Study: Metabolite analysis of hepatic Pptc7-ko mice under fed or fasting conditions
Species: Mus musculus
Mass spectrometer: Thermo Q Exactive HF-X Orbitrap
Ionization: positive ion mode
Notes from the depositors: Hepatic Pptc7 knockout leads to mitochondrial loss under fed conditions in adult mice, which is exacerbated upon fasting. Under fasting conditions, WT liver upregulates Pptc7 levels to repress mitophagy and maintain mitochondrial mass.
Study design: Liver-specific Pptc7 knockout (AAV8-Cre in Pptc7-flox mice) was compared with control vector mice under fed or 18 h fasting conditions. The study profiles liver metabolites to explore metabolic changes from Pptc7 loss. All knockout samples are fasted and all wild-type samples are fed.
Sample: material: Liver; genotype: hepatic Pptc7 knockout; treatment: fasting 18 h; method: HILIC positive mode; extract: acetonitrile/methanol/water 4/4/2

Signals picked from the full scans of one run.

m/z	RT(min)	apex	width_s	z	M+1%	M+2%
90.0918	20.79	9.3e5	228	-	-	-
123.0553	20.80	3.2e6	164	1	7	-
352.9083	20.81	9.1e5	103	1	21	15
508.8631	20.81	4.1e5	130	1	32	-
301.1404	20.82	5.6e5	157	1	18	-
310.2346	20.82	3.8e5	232	1	19	-
96.0447	20.91	6.1e5	356	-	-	-
298.1868	21.06	6.3e5	31	1	15	-
139.1228	21.10	4.2e5	55	-	-	-
115.1231	21.11	3.4e5	150	-	-	-
69.0453	21.13	5.8e5	228	-	-	-
316.3204	21.16	7.5e5	11	1	20	-
288.2891	21.18	2.0e6	12	1	19	-
90.0917	21.18	5.8e5	7	-	-	-
173.0782	21.18	5.5e5	425	-	-	-
128.9534	21.18	4.2e5	39	-	-	-
318.2996	21.18	3.4e5	20	1	20	-
302.3048	21.19	7.5e5	10	1	20	-
113.1075	21.20	4.6e5	6	-	-	-
332.3304	21.21	2.2e6	13	1	26	-
721.5057	21.21	1.9e6	15	1	50	-
274.2734	21.21	1.7e6	17	1	19	2
701.4083	21.21	9.5e5	16	1	44	-
256.2993	21.21	7.3e5	12	1	22	-
124.0869	21.21	6.0e5	25	-	-	-
750.5209	21.21	6.0e5	15	1	53	17
727.4644	21.21	5.5e5	14	-	-	-
258.2787	21.21	4.8e5	13	1	22	-
682.4854	21.21	4.7e5	15	-	-	-
244.2631	21.22	7.1e5	15	1	17	-
313.2842	21.22	3.4e5	16	1	20	-
230.2474	21.24	1.0e6	22	1	20	-
84.0642	21.24	3.9e5	19	-	-	-
680.4790	21.25	3.5e6	16	1	50	-
726.4608	21.25	1.2e6	14	-	-	-
113.1075	21.29	4.4e5	104	-	-	-
106.0865	21.29	4.2e5	9	-	-	-
115.1231	21.30	4.1e5	10	-	-	-
607.3901	21.34	5.4e5	15	1	43	-
512.5030	21.35	4.4e5	19	-	-	-
106.0865	21.36	3.8e5	27	-	-	-
120.0808	21.37	5.5e5	89	-	-	-
115.1231	21.40	3.9e5	35	-	-	-
540.5342	21.48	4.1e5	23	1	36	9
138.0579	21.61	1.1e6	3	-	-	-
130.1589	21.61	8.0e5	57	1	10	-
123.9407	21.97	6.0e5	10	-	-	-
186.9950	21.98	4.3e6	22	1	5	-
332.3303	21.98	2.6e6	17	1	26	3
377.2621	21.98	8.3e5	14	-	-	-
124.0869	21.98	8.1e5	44	-	-	-
758.5677	21.98	8.0e5	11	1	54	29
140.0679	21.98	7.2e5	17	-	-	-
351.0007	21.98	6.5e5	17	-	-	-
194.0842	21.98	6.1e5	71	-	-	-
782.5670	21.98	3.6e5	16	1	52	-
767.4367	21.98	3.4e5	24	-	-	-
680.4789	21.99	4.3e6	58	-	-	-
708.5101	21.99	3.2e6	24	-	-	-
268.9978	21.99	3.0e6	20	-	-	-
721.5054	21.99	2.2e6	20	1	52	15
460.2684	21.99	1.6e6	19	1	27	5
393.2850	21.99	1.5e6	14	-	-	-
284.9718	21.99	1.3e6	19	-	-	-
256.2993	21.99	8.4e5	17	1	19	-
608.3934	21.99	5.1e5	28	-	-	-
710.5171	21.99	4.4e5	26	-	-	-
279.0928	21.99	3.7e5	69	-	-	-
709.5136	22.03	1.6e6	24	-	-	-
104.1073	22.04	2.7e6	69	1	6	-
202.9689	22.06	1.3e6	21	-	-	-
124.0869	22.06	8.4e5	6	-	-	-
366.9746	22.06	3.4e5	18	-	-	-
300.9458	22.07	3.7e5	12	-	-	-
665.4591	22.11	3.9e6	58	1	16	-
376.2586	22.11	3.3e6	15	-	-	-
701.4082	22.11	2.8e6	55	1	49	17
681.4823	22.11	2.0e6	58	1	27	-
437.1926	22.11	1.7e6	66	-	-	-
453.1665	22.11	1.3e6	28	1	26	-
607.3900	22.11	1.2e6	56	-	-	-
139.1227	22.11	6.3e5	113	-	-	-
218.9428	22.11	4.3e5	16	-	-	-
512.5030	22.11	4.2e5	55	1	41	-
394.2887	22.11	3.7e5	14	-	-	-
414.2145	22.12	5.6e5	65	-	-	-
189.9695	22.15	5.6e5	57	-	-	-
271.9723	22.15	4.3e5	23	-	-	-
212.0947	22.16	5.7e5	56	-	-	-
169.9855	22.18	5.5e5	37	-	-	-
398.2406	22.20	2.0e6	56	1	21	-
216.0661	22.20	5.6e5	35	-	-	-
726.4607	22.21	1.2e6	56	-	-	-
128.1069	22.24	3.7e5	43	-	-	-
126.0219	22.26	1.7e6	43	-	-	-
104.0709	22.30	3.5e5	57	-	-	-
132.1018	22.31	3.8e5	55	-	-	-
118.0863	22.32	1.3e6	65	-	-	-
90.0554	22.32	4.5e5	56	-	-	-
288.2527	22.34	3.4e6	56	-	-	-
415.2105	22.34	2.7e6	63	1	30	-
124.0869	22.34	1.1e6	14	-	-	-
432.2372	22.34	9.0e5	52	1	28	-
727.4643	22.34	6.1e5	56	-	-	-
119.0856	22.34	5.6e5	64	1	13	-
81.9883	22.38	5.6e5	54	-	-	-
167.0482	22.43	3.8e5	48	-	-	-
122.0964	22.44	7.9e5	55	-	-	-
207.1237	22.44	4.7e5	57	-	-	-
224.8918	22.44	4.3e5	54	-	-	-
289.2561	22.45	6.1e5	55	-	-	-
138.1275	22.46	3.1e6	59	-	-	-
136.0480	22.47	1.1e6	71	-	-	-
147.0762	22.47	6.8e5	51	-	-	-
86.0969	22.60	1.7e6	65	-	-	-
116.0707	22.61	4.3e5	76	-	-	-
776.5110	22.65	1.3e6	49	1	54	-
106.0459	22.65	1.1e6	25	-	-	-
111.0918	22.65	1.1e6	121	-	-	-
798.5067	22.65	8.2e5	49	1	49	14
270.2422	22.65	6.8e5	49	1	18	-
143.0813	22.65	4.5e5	66	-	-	-
526.4305	22.65	4.0e5	62	-	-	-
750.5212	22.65	3.7e5	68	-	-	-
158.0962	22.65	3.5e5	53	-	-	-
230.1395	22.66	5.3e5	58	1	19	-
272.2578	22.75	3.7e5	58	-	-	-
694.4945	22.76	5.1e5	54	-	-	-
438.1960	22.76	4.5e5	66	-	-	-
482.4044	22.76	4.4e5	65	1	30	-
90.0918	22.77	6.7e5	59	-	-	-
208.9180	22.81	1.0e6	56	-	-	-
447.8764	22.81	5.4e5	14	-	-	-
309.8691	22.81	4.4e5	55	-	-	-
570.4567	22.81	3.4e5	62	-	-	-
125.1073	22.85	3.7e5	117	-	-	-
123.9407	22.86	2.4e6	55	-	-	-
139.9144	22.86	1.6e6	53	-	-	-
120.9663	22.86	1.2e6	66	-	-	-
164.9670	22.86	6.6e5	52	-	-	-
394.8467	22.86	3.8e5	37	-	-	-
190.0195	22.87	7.7e5	57	-	-	-
136.9400	22.87	7.1e5	35	-	-	-
233.9705	22.87	6.2e5	28	-	-	-
205.9434	22.87	4.3e5	55	-	-	-
277.9215	22.88	1.4e6	18	-	-	-
199.9987	22.88	9.6e5	16	1	8	-
438.3781	22.90	3.9e5	62	-	-	-
222.0546	22.90	3.5e5	33	-	-	-
144.9819	22.93	3.3e6	50	1	5	49
192.9441	22.94	1.4e6	34	-	-	-
293.8953	22.94	1.2e6	37	-	-	-
181.0281	22.94	8.8e5	37	-	-	-
199.0009	22.94	3.9e5	22	-	-	-
362.8988	22.97	1.1e6	16	-	-	-
97.0764	23.01	4.3e6	8	-	-	-
112.0870	23.01	2.4e6	4	-	-	-
151.0976	23.01	2.0e6	2	-	-	-
115.0867	23.01	1.3e6	3	-	-	-
165.1132	23.01	1.0e6	46	-	-	-
76.0398	23.01	7.8e5	24	-	-	-
128.0817	23.01	5.2e5	3	-	-	-
120.0556	23.02	1.4e6	2	-	-	-
98.1346	23.02	7.1e5	2	-	-	-
177.1130	23.02	6.1e5	7	-	-	-
177.0766	23.02	4.5e5	10	-	-	-
178.0845	23.02	3.8e5	7	-	-	-
109.0762	23.03	2.5e6	4	1	6	-
99.0686	23.03	1.7e6	5	-	-	-
141.0656	23.03	1.2e6	5	-	-	-
80.0500	23.03	1.0e6	21	-	-	-
98.0478	23.03	9.8e5	2	-	-	-
139.0975	23.03	8.7e5	7	-	-	-
97.0525	23.03	6.2e5	5	-	-	-
98.0079	23.03	5.0e5	3	-	-	-
108.0684	23.03	4.1e6	10	-	-	-
166.0972	23.03	3.9e6	6	1	7	-
137.0819	23.03	3.8e6	16	1	7	8
123.0553	23.03	3.6e6	8	-	-	-
197.1029	23.03	2.2e6	5	1	7	-
194.1158	23.03	2.0e6	3	-	-	-
243.1348	23.03	1.9e6	10	1	13	-
189.1131	23.03	1.4e6	9	-	-	-
220.1189	23.03	1.0e6	9	-	-	-
115.0503	23.03	9.3e5	8	-	-	-
196.1189	23.03	8.4e5	9	-	-	-
262.1293	23.03	8.2e5	10	-	-	-
239.1133	23.03	6.5e5	4	-	-	-
191.0923	23.03	6.1e5	9	-	-	-
211.1184	23.03	6.0e5	5	-	-	-
177.1023	23.03	4.2e5	10	-	-	-
193.1080	23.03	3.9e5	10	-	-	-
126.0787	23.03	3.7e5	14	-	-	-
192.1002	23.03	3.7e5	5	-	-	-
200.0926	23.04	1.3e6	9	-	-	-
152.0816	23.04	1.3e6	10	-	-	-
175.0974	23.04	1.1e6	10	-	-	-
124.1766	23.04	6.0e5	3	-	-	-
121.0635	23.05	3.2e6	12	-	-	-
148.0866	23.05	2.9e6	10	-	-	-
